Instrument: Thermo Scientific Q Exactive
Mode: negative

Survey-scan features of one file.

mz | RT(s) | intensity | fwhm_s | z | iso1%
116.032 | 68 | 7.3e4 | 12 | - | -
94.951 | 70 | 7.8e4 | 17 | - | -
130.135 | 72 | 1.2e5 | 6 | - | -
95.010 | 72 | 8.3e4 | 10 | - | -
112.090 | 72 | 7.3e4 | 6 | - | -
116.112 | 72 | 6.9e4 | 10 | - | -
89.051 | 72 | 5.6e4 | 10 | - | -
115.110 | 72 | 4.0e4 | 10 | - | -
112.014 | 72 | 6.1e4 | 5 | - | -
121.072 | 72 | 3.9e4 | 12 | - | -
130.095 | 73 | 3.9e4 | 26 | - | -
145.051 | 74 | 6.6e4 | 5 | - | -
130.040 | 76 | 1.1e5 | 13 | - | -
88.998 | 76 | 5.7e4 | 15 | - | -
95.011 | 77 | 5.6e4 | 8 | - | -
89.052 | 77 | 4.8e4 | 8 | - | -
112.090 | 77 | 4.5e4 | 8 | - | -
116.112 | 77 | 4.3e4 | 8 | - | -
117.004 | 77 | 4.0e4 | 11 | - | -
116.035 | 80 | 9.5e4 | 4 | - | -
136.017 | 80 | 7.2e4 | 7 | - | -
114.936 | 83 | 9.6e4 | 29 | - | -
145.051 | 83 | 5.9e4 | 4 | - | -
116.035 | 84 | 8.5e4 | 26 | - | -
136.016 | 84 | 7.0e4 | 4 | - | -
145.051 | 86 | 6.3e4 | 9 | - | -
112.014 | 88 | 3.6e4 | 10 | - | -
130.040 | 89 | 7.8e4 | 4 | - | -
88.998 | 89 | 5.4e4 | 9 | - | -
94.951 | 89 | 5.2e4 | 9 | - | -
120.987 | 89 | 4.5e4 | 16 | - | -
117.004 | 89 | 3.7e4 | 25 | - | -
88.998 | 93 | 4.5e4 | 11 | - | -
120.988 | 93 | 4.0e4 | 11 | - | -
89.051 | 95 | 5.3e4 | 15 | - | -
130.135 | 95 | 6.5e4 | 4 | - | -
121.072 | 95 | 4.4e4 | 26 | - | -
89.052 | 100 | 3.6e4 | 7 | - | -
145.051 | 101 | 5.9e4 | 24 | - | -
118.918 | 105 | 5.8e4 | 30 | - | -
254.961 | 106 | 3.6e4 | 75 | - | -
130.041 | 109 | 3.6e4 | 17 | - | -
489.278 | 113 | 1.8e5 | 9 | 1 | 31
100.946 | 113 | 9.3e4 | 9 | - | -
433.141 | 113 | 8.2e4 | 9 | 1 | 27
116.035 | 113 | 5.1e4 | 3 | - | -
98.949 | 114 | 2.6e5 | 11 | - | -
217.977 | 115 | 4.4e4 | 9 | - | -
473.283 | 116 | 1.3e5 | 9 | 1 | 26
218.979 | 117 | 8.9e4 | 9 | - | -
187.007 | 118 | 1.3e5 | 8 | - | -
158.987 | 119 | 4.9e4 | 9 | - | -
315.137 | 120 | 3.0e5 | 8 | 1 | 15
172.991 | 120 | 2.0e5 | 9 | 1 | 7
297.153 | 120 | 3.0e5 | 15 | 1 | 16
116.035 | 120 | 5.5e4 | 34 | - | -
283.111 | 121 | 5.4e4 | 8 | - | -
94.951 | 122 | 4.0e4 | 5 | - | -
243.992 | 125 | 7.8e4 | 15 | - | -
126.953 | 129 | 1.2e5 | 8 | - | -
497.168 | 130 | 4.1e4 | 5 | - | -
248.080 | 131 | 2.0e5 | 5 | 2 | 25
74.025 | 131 | 1.1e5 | 5 | - | -
239.129 | 131 | 3.8e4 | 21 | - | -
84.951 | 132 | 4.7e4 | 7 | - | -
82.954 | 133 | 1.1e5 | 8 | - | -
367.358 | 135 | 6.5e4 | 9 | 1 | 21
208.976 | 135 | 4.0e4 | 6 | - | -
203.002 | 135 | 3.8e4 | 8 | - | -
160.914 | 135 | 3.5e4 | 5 | - | -
327.233 | 136 | 2.0e5 | 6 | 1 | 25
200.986 | 137 | 6.1e4 | 19 | - | -
311.296 | 137 | 3.3e5 | 6 | 1 | 21
339.327 | 137 | 6.6e4 | 7 | - | -
106.041 | 138 | 4.1e5 | 2 | - | -
297.280 | 138 | 6.7e4 | 6 | - | -
309.280 | 138 | 4.7e4 | 6 | - | -
305.249 | 138 | 4.0e4 | 9 | - | -
150.056 | 139 | 1.0e5 | 11 | - | -
257.239 | 139 | 1.0e5 | 3 | - | -
329.270 | 139 | 7.7e4 | 4 | - | -
567.536 | 139 | 6.4e4 | 4 | 1 | 44
269.249 | 140 | 3.2e5 | 5 | 1 | 18
343.286 | 140 | 2.2e5 | 5 | 1 | 21
267.233 | 140 | 7.5e4 | 6 | - | -
379.253 | 140 | 7.2e4 | 5 | - | -
451.151 | 140 | 5.4e4 | 7 | - | -
269.140 | 140 | 5.0e4 | 6 | - | -
243.900 | 140 | 3.6e4 | 12 | - | -
94.951 | 140 | 4.7e4 | 14 | - | -
915.599 | 141 | 9.2e4 | 7 | 1 | 60
539.505 | 141 | 7.6e4 | 4 | - | -
136.892 | 141 | 7.6e4 | 30 | - | -
168.067 | 141 | 7.3e4 | 8 | - | -
351.221 | 141 | 7.1e4 | 5 | - | -
357.938 | 141 | 6.7e4 | 13 | - | -
221.987 | 141 | 4.1e4 | 7 | - | -
343.899 | 141 | 4.1e4 | 15 | - | -
120.987 | 141 | 3.7e4 | 15 | - | -
421.876 | 141 | 3.7e4 | 14 | - | -
975.620 | 141 | 3.6e4 | 8 | 1 | 67
315.254 | 141 | 3.1e5 | 5 | 1 | 20
182.046 | 141 | 1.8e5 | 7 | - | -
283.418 | 141 | 1.7e5 | 6 | - | -
339.928 | 141 | 1.1e5 | 15 | - | -
177.997 | 141 | 9.5e4 | 6 | - | -
773.589 | 141 | 7.1e4 | 8 | - | -
530.466 | 141 | 6.8e4 | 8 | - | -
511.473 | 141 | 5.8e4 | 4 | - | -
124.984 | 141 | 5.7e4 | 13 | - | -
301.239 | 141 | 5.6e4 | 5 | - | -
447.135 | 142 | 2.0e5 | 5 | 1 | 20
107.050 | 142 | 4.0e4 | 12 | - | -
241.218 | 142 | 3.1e5 | 7 | 1 | 16
143.991 | 142 | 9.4e4 | 42 | - | -
138.056 | 142 | 6.7e4 | 15 | - | -
529.463 | 143 | 1.5e5 | 8 | - | -
599.490 | 143 | 1.4e5 | 8 | - | -
283.115 | 143 | 6.8e4 | 4 | - | -
679.318 | 143 | 5.0e4 | 7 | - | -
271.228 | 143 | 4.0e4 | 15 | - | -
774.592 | 143 | 4.0e4 | 9 | - | -
239.202 | 143 | 3.5e4 | 14 | - | -
655.553 | 144 | 4.1e5 | 9 | 1 | 42
301.217 | 144 | 1.9e5 | 8 | 1 | 19
697.293 | 144 | 7.0e4 | 7 | - | -
254.031 | 144 | 6.5e4 | 5 | - | -
277.181 | 144 | 6.5e4 | 5 | - | -
163.040 | 144 | 6.1e4 | 10 | - | -
313.239 | 144 | 4.4e4 | 5 | - | -
149.024 | 144 | 1.1e5 | 10 | - | -
251.013 | 144 | 9.9e4 | 10 | - | -
585.329 | 144 | 8.1e4 | 10 | 1 | 34
122.024 | 144 | 5.9e4 | 11 | - | -
729.590 | 144 | 3.6e4 | 7 | - | -
681.297 | 144 | 3.5e4 | 10 | - | -
74.024 | 145 | 1.2e5 | 14 | - | -
297.244 | 146 | 3.2e5 | 6 | 1 | 20
154.015 | 146 | 2.1e5 | 10 | - | -
293.176 | 146 | 2.0e5 | 6 | 1 | 21
701.558 | 146 | 8.3e4 | 7 | 1 | 41
613.506 | 146 | 5.3e4 | 9 | - | -
600.493 | 146 | 4.8e4 | 7 | - | -
657.559 | 146 | 3.8e4 | 8 | - | -
655.422 | 146 | 1.9e5 | 14 | 1 | 39
179.038 | 147 | 2.5e5 | 2 | - | -
253.124 | 147 | 5.7e4 | 6 | - | -
234.158 | 147 | 5.6e4 | 9 | - | -
683.584 | 147 | 4.7e4 | 12 | - | -
296.617 | 147 | 3.6e4 | 4 | - | -
221.082 | 148 | 5.5e4 | 5 | - | -
343.171 | 149 | 8.9e4 | 6 | - | -
269.212 | 149 | 3.7e5 | 6 | 1 | 16
305.024 | 149 | 7.3e4 | 7 | - | -
295.228 | 149 | 5.3e4 | 8 | - | -
120.045 | 149 | 4.2e4 | 6 | - | -
101.981 | 149 | 4.0e4 | 20 | - | -
166.040 | 150 | 6.7e4 | 11 | - | -
396.349 | 150 | 5.0e4 | 4 | - | -
265.181 | 150 | 4.7e4 | 6 | - | -
127.004 | 150 | 4.5e4 | 7 | - | -
176.986 | 150 | 4.2e4 | 6 | - | -
138.953 | 150 | 3.8e4 | 22 | - | -
195.906 | 150 | 3.7e4 | 10 | - | -
188.952 | 150 | 1.9e5 | 4 | - | -
314.078 | 150 | 1.8e5 | 5 | - | -
401.088 | 150 | 1.7e5 | 3 | - | -
299.259 | 150 | 1.5e5 | 5 | 1 | 17
190.949 | 150 | 1.2e5 | 5 | - | -
74.024 | 150 | 1.2e5 | 7 | - | -
698.287 | 150 | 9.1e4 | 12 | - | -
210.932 | 150 | 7.9e4 | 3 | - | -
312.299 | 150 | 6.5e4 | 3 | - | -
242.176 | 150 | 6.3e4 | 5 | - | -
196.025 | 150 | 5.3e4 | 3 | - | -
119.976 | 150 | 5.1e4 | 18 | - | -
118.918 | 150 | 4.8e4 | 4 | - | -
402.021 | 150 | 4.3e4 | 4 | - | -
200.035 | 150 | 3.6e4 | 4 | - | -
473.385 | 151 | 3.7e5 | 5 | 1 | 34
149.009 | 151 | 2.4e5 | 6 | - | -
443.248 | 151 | 2.3e5 | 8 | 1 | 20
436.246 | 151 | 2.1e5 | 3 | - | -
501.416 | 151 | 1.9e5 | 6 | 1 | 30
91.022 | 151 | 1.8e5 | 3 | - | -
211.134 | 151 | 1.5e5 | 5 | - | -
297.047 | 151 | 1.4e5 | 6 | - | -
84.009 | 151 | 1.3e5 | 2 | - | -
613.542 | 151 | 1.3e5 | 3 | - | -
164.035 | 151 | 1.3e5 | 5 | - | -
215.119 | 151 | 8.7e4 | 3 | - | -
133.992 | 151 | 7.3e4 | 8 | - | -
407.223 | 151 | 6.3e4 | 3 | - | -
116.921 | 151 | 6.2e4 | 5 | - | -
214.109 | 151 | 6.0e4 | 5 | - | -
266.151 | 151 | 5.8e4 | 4 | - | -
87.003 | 151 | 5.7e4 | 33 | - | -
448.328 | 151 | 5.6e4 | 7 | - | -
365.118 | 151 | 5.2e4 | 3 | - | -
247.170 | 151 | 5.1e4 | 3 | - | -
339.327 | 151 | 4.7e4 | 5 | - | -
173.118 | 151 | 4.5e4 | 5 | - | -
431.337 | 152 | 3.8e5 | 4 | 1 | 18
467.244 | 152 | 3.0e5 | 6 | 1 | 36
792.575 | 152 | 2.8e5 | 3 | 1 | 51
179.035 | 152 | 2.1e5 | 6 | - | -
498.274 | 152 | 2.1e5 | 3 | - | -
367.213 | 152 | 2.1e5 | 5 | 1 | 27
113.024 | 152 | 1.9e5 | 7 | - | -
96.960 | 152 | 1.6e5 | 4 | - | -
82.954 | 152 | 1.4e5 | 6 | - | -
524.270 | 152 | 1.2e5 | 3 | - | -
156.991 | 152 | 1.2e5 | 10 | - | -
417.221 | 152 | 1.1e5 | 3 | - | -
215.015 | 152 | 9.4e4 | 5 | - | -
479.338 | 152 | 8.5e4 | 3 | - | -
403.565 | 152 | 8.2e4 | 4 | - | -
374.016 | 152 | 7.8e4 | 5 | - | -
132.045 | 152 | 7.6e4 | 13 | - | -
487.400 | 152 | 7.5e4 | 5 | - | -
112.972 | 152 | 7.1e4 | 3 | - | -
423.306 | 152 | 6.7e4 | 3 | - | -
104.458 | 152 | 6.5e4 | 7 | - | -
403.049 | 152 | 6.3e4 | 5 | - | -
301.166 | 152 | 4.1e5 | 4 | - | -
361.188 | 152 | 3.8e5 | 6 | - | -
208.935 | 152 | 2.6e5 | 5 | - | -
421.309 | 152 | 1.6e5 | 4 | - | -
457.173 | 152 | 1.4e5 | 5 | - | -
421.334 | 152 | 1.1e5 | 6 | - | -
374.476 | 152 | 1.0e5 | 4 | - | -
434.555 | 152 | 8.4e4 | 3 | - | -
95.952 | 152 | 8.4e4 | 5 | - | -
515.204 | 152 | 7.8e4 | 2 | - | -
100.986 | 152 | 7.6e4 | 11 | - | -
401.291 | 153 | 3.4e5 | 8 | - | -
140.919 | 153 | 1.7e5 | 4 | - | -
539.252 | 153 | 1.5e5 | 5 | - | -
465.258 | 153 | 1.3e5 | 2 | - | -
148.953 | 153 | 1.3e5 | 37 | - | -
213.015 | 153 | 1.0e5 | 6 | - | -
487.364 | 153 | 9.7e4 | 3 | - | -
309.175 | 153 | 9.2e4 | 7 | - | -
311.296 | 153 | 3.1e5 | 6 | - | -
257.240 | 153 | 2.8e5 | 2 | - | -
457.226 | 153 | 2.8e5 | 8 | - | -
715.609 | 153 | 2.0e5 | 3 | - | -
400.307 | 153 | 2.0e5 | 8 | - | -
218.896 | 153 | 1.3e5 | 3 | - | -
764.544 | 153 | 1.1e5 | 3 | - | -
374.012 | 153 | 1.0e5 | 4 | - | -
253.145 | 153 | 1.0e5 | 4 | - | -
768.531 | 153 | 5.9e4 | 4 | - | -
433.978 | 153 | 5.3e4 | 4 | - | -
182.825 | 154 | 3.1e5 | 4 | - | -
271.228 | 154 | 2.3e5 | 7 | - | -
412.219 | 154 | 2.1e5 | 7 | - | -
415.307 | 154 | 1.6e5 | 7 | - | -
722.599 | 154 | 1.5e5 | 4 | - | -
496.239 | 154 | 1.3e5 | 10 | - | -
275.046 | 154 | 1.1e5 | 15 | - | -
163.896 | 154 | 3.7e5 | 6 | - | -
165.894 | 154 | 3.5e5 | 6 | - | -
358.305 | 154 | 2.0e5 | 7 | - | -
224.028 | 154 | 2.0e5 | 4 | - | -
747.600 | 154 | 1.8e5 | 4 | - | -
184.823 | 154 | 1.6e5 | 4 | - | -
225.025 | 154 | 1.2e5 | 3 | - | -
694.568 | 155 | 3.7e5 | 6 | - | -
687.578 | 155 | 2.1e5 | 6 | - | -
240.059 | 155 | 2.1e5 | 6 | - | -
791.552 | 155 | 1.7e5 | 4 | - | -
411.225 | 155 | 1.3e5 | 7 | - | -
180.827 | 155 | 1.1e5 | 4 | - | -
100.869 | 155 | 6.2e4 | 7 | - | -
224.032 | 155 | 5.7e4 | 5 | - | -
216.898 | 155 | 5.3e4 | 6 | - | -
724.599 | 155 | 3.1e5 | 7 | - | -
373.260 | 155 | 1.6e5 | 10 | - | -
100.856 | 155 | 4.9e4 | 8 | - | -
94.083 | 155 | 4.9e4 | 6 | - | -
100.737 | 156 | 2.7e5 | 8 | - | -
372.275 | 156 | 2.2e5 | 7 | - | -
78.896 | 156 | 2.0e5 | 6 | - | -
659.547 | 156 | 1.4e5 | 6 | - | -
100.934 | 156 | 1.4e5 | 10 | - | -
363.265 | 156 | 1.3e5 | 3 | - | -
99.926 | 156 | 1.2e5 | 3 | - | -
117.929 | 156 | 1.1e5 | 4 | - | -
719.568 | 156 | 6.4e4 | 4 | - | -
250.003 | 156 | 4.7e4 | 10 | - | -
171.012 | 156 | 4.4e4 | 5 | - | -
333.092 | 157 | 2.0e5 | 5 | - | -
487.400 | 157 | 1.4e5 | 4 | - | -
97.450 | 157 | 1.3e5 | 4 | - | -
471.246 | 157 | 9.1e4 | 5 | - | -
127.003 | 157 | 4.5e4 | 10 | - | -
173.957 | 157 | 3.9e4 | 20 | - | -
255.364 | 157 | 2.1e5 | 8 | - | -
347.244 | 157 | 1.9e5 | 6 | - | -
192.049 | 157 | 1.6e5 | 5 | - | -
293.179 | 157 | 1.5e5 | 11 | - | -
119.947 | 157 | 1.3e5 | 2 | - | -
443.223 | 157 | 1.3e5 | 8 | - | -
156.991 | 157 | 1.3e5 | 18 | - | -
407.257 | 157 | 1.2e5 | 3 | - | -
297.244 | 158 | 2.5e5 | 6 | - | -
413.197 | 158 | 2.1e5 | 6 | - | -
393.269 | 158 | 1.9e5 | 5 | - | -
127.015 | 158 | 1.9e5 | 43 | - | -
461.348 | 158 | 1.8e5 | 6 | - | -
451.206 | 158 | 1.3e5 | 3 | - | -
375.508 | 158 | 9.7e4 | 3 | - | -
391.544 | 158 | 9.7e4 | 6 | - | -
298.157 | 158 | 9.4e4 | 3 | - | -
688.582 | 158 | 8.8e4 | 7 | - | -
177.092 | 158 | 4.8e4 | 16 | - | -
361.480 | 158 | 4.1e4 | 5 | - | -
265.148 | 158 | 3.6e5 | 16 | - | -
421.227 | 158 | 2.4e5 | 8 | - | -
470.243 | 158 | 2.4e5 | 12 | - | -
449.173 | 158 | 2.3e5 | 5 | - | -
511.220 | 158 | 1.8e5 | 9 | 1 | 26
371.281 | 158 | 1.3e5 | 6 | - | -
267.091 | 158 | 1.3e5 | 6 | - | -
453.204 | 158 | 1.2e5 | 6 | - | -
487.173 | 158 | 1.2e5 | 5 | - | -
459.202 | 158 | 1.1e5 | 5 | - | -
493.123 | 158 | 1.0e5 | 4 | - | -
159.103 | 158 | 9.5e4 | 7 | - | -
140.986 | 158 | 9.4e4 | 7 | - | -
136.016 | 158 | 7.5e4 | 8 | - | -
237.150 | 158 | 7.4e4 | 7 | - | -
248.998 | 158 | 7.4e4 | 3 | - | -
126.953 | 158 | 6.0e4 | 9 | - | -
403.270 | 159 | 1.8e5 | 5 | - | -
279.124 | 159 | 1.3e5 | 3 | - | -
214.109 | 159 | 1.2e5 | 7 | - | -
221.067 | 159 | 9.3e4 | 11 | - | -
151.061 | 159 | 9.1e4 | 51 | - | -
495.121 | 159 | 6.7e4 | 4 | - | -
771.506 | 159 | 6.5e4 | 3 | - | -
510.224 | 159 | 5.8e4 | 7 | - | -
803.495 | 159 | 3.6e4 | 2 | - | -
151.040 | 159 | 1.7e5 | 38 | - | -
159.064 | 159 | 1.4e5 | 5 | - | -
227.104 | 159 | 1.3e5 | 5 | - | -
181.009 | 159 | 1.3e5 | 9 | - | -
80.894 | 159 | 1.2e5 | 4 | - | -
373.046 | 159 | 1.2e5 | 8 | - | -
117.056 | 159 | 1.1e5 | 9 | - | -
451.307 | 159 | 1.0e5 | 7 | - | -
137.987 | 159 | 1.0e5 | 7 | - | -
90.028 | 159 | 1.0e5 | 15 | - | -
421.253 | 159 | 1.0e5 | 6 | - | -
462.352 | 159 | 7.1e4 | 2 | - | -
144.111 | 159 | 6.9e4 | 8 | - | -
340.203 | 159 | 6.4e4 | 6 | - | -
228.205 | 159 | 6.2e4 | 7 | - | -
333.229 | 160 | 1.5e5 | 6 | - | -
257.240 | 160 | 1.5e5 | 2 | - | -
118.030 | 160 | 8.7e4 | 9 | - | -
299.259 | 160 | 7.6e4 | 5 | - | -
239.129 | 160 | 6.1e4 | 13 | - | -
266.078 | 160 | 6.0e4 | 10 | - | -
197.020 | 160 | 5.9e4 | 15 | - | -
215.015 | 160 | 5.4e4 | 8 | - | -
173.082 | 160 | 4.3e4 | 15 | - | -
163.076 | 161 | 2.5e5 | 6 | - | -
130.944 | 161 | 2.0e5 | 12 | - | -
114.936 | 161 | 1.9e5 | 2 | - | -
98.025 | 161 | 1.6e5 | 9 | - | -
145.087 | 161 | 1.3e5 | 6 | - | -
489.171 | 161 | 1.1e5 | 5 | - | -
132.082 | 161 | 9.2e4 | 6 | - | -
203.083 | 161 | 8.2e4 | 5 | - | -
427.287 | 161 | 8.0e4 | 7 | - | -
467.102 | 161 | 6.8e4 | 3 | - | -
419.302 | 161 | 6.5e4 | 3 | - | -
110.958 | 161 | 6.5e4 | 8 | - | -
99.045 | 161 | 6.4e4 | 29 | - | -
409.273 | 161 | 6.1e4 | 5 | - | -
118.918 | 161 | 5.8e4 | 13 | - | -
453.222 | 161 | 5.5e4 | 3 | - | -
132.045 | 161 | 5.2e4 | 6 | - | -
465.105 | 161 | 5.0e4 | 4 | - | -
373.296 | 161 | 5.0e4 | 6 | - | -
160.040 | 161 | 4.9e4 | 6 | - | -
476.193 | 161 | 4.9e4 | 4 | - | -
144.067 | 161 | 4.4e4 | 15 | - | -
139.015 | 161 | 4.4e4 | 28 | - | -
178.051 | 161 | 4.1e4 | 8 | - | -
445.199 | 161 | 2.1e5 | 5 | - | -
127.040 | 161 | 1.2e5 | 34 | - | -
116.934 | 161 | 1.1e5 | 5 | - | -
213.015 | 161 | 1.0e5 | 9 | - | -
213.150 | 161 | 1.0e5 | 5 | - | -
129.050 | 161 | 9.0e4 | 38 | - | -
200.093 | 161 | 8.4e4 | 6 | - | -
169.850 | 161 | 8.0e4 | 5 | - | -
